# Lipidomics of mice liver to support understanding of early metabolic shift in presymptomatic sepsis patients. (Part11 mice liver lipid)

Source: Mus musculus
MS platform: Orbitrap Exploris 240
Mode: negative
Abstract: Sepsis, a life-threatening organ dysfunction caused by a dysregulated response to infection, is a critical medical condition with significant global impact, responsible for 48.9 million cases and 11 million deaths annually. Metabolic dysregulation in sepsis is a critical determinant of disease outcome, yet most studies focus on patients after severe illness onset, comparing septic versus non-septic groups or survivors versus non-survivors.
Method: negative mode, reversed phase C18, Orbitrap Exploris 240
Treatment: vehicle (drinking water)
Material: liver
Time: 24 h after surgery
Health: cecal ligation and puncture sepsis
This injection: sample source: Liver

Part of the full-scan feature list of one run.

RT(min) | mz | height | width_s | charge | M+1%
9.73 | 952.512 | 2.8e5 | 12 | 1 | 56
9.73 | 989.487 | 2.6e5 | 14 | 1 | 53
9.73 | 936.469 | 1.3e5 | 13 | 1 | 68
9.73 | 833.600 | 1.2e5 | 13 | - | -
9.73 | 1006.539 | 1.1e5 | 18 | - | -
9.73 | 1068.510 | 1.0e5 | 18 | 1 | 77
9.74 | 974.521 | 1.8e5 | 16 | 1 | 56
9.74 | 461.116 | 1.8e5 | 11 | - | -
9.74 | 939.560 | 1.8e5 | 17 | - | -
9.74 | 905.523 | 1.6e5 | 14 | - | -
9.74 | 1050.455 | 1.6e5 | 16 | 1 | 59
9.74 | 593.122 | 1.4e5 | 12 | - | -
9.74 | 893.155 | 1.4e5 | 22 | 1 | 85
9.74 | 1089.127 | 1.2e5 | 11 | - | -
9.74 | 343.994 | 1.2e5 | 22 | - | -
9.74 | 1118.443 | 1.1e5 | 18 | 1 | 61
9.74 | 853.535 | 9.7e4 | 14 | - | -
9.74 | 1045.518 | 9.4e4 | 18 | - | -
9.74 | 1042.512 | 8.7e4 | 20 | 1 | 79
9.74 | 1036.559 | 7.5e4 | 19 | - | -
9.75 | 848.498 | 2.4e5 | 14 | - | -
9.75 | 713.512 | 1.9e5 | 25 | - | -
9.75 | 910.482 | 1.6e5 | 14 | 1 | 52
9.75 | 377.273 | 1.5e5 | 11 | - | -
9.76 | 872.579 | 1.3e5 | 7 | 1 | 38
9.76 | 914.551 | 1.3e5 | 16 | - | -
9.76 | 297.047 | 1.1e5 | 14 | - | -
9.76 | 850.497 | 1.1e5 | 16 | 1 | 43
9.77 | 927.517 | 2.5e5 | 14 | - | -
9.77 | 912.549 | 2.2e5 | 16 | - | -
9.77 | 1056.472 | 1.5e5 | 18 | - | -
9.77 | 994.501 | 1.1e5 | 18 | - | -
9.77 | 1182.495 | 9.5e4 | 19 | - | -
9.77 | 978.461 | 9.0e4 | 16 | 1 | 57
9.78 | 992.571 | 1.0e5 | 18 | - | -
9.78 | 1186.429 | 7.4e4 | 6 | - | -
9.79 | 700.528 | 1.1e5 | 12 | - | -
9.80 | 1120.523 | 1.7e5 | 18 | 1 | 55
9.80 | 211.949 | 8.8e4 | 19 | - | -
9.80 | 1057.475 | 8.7e4 | 16 | 1 | 79
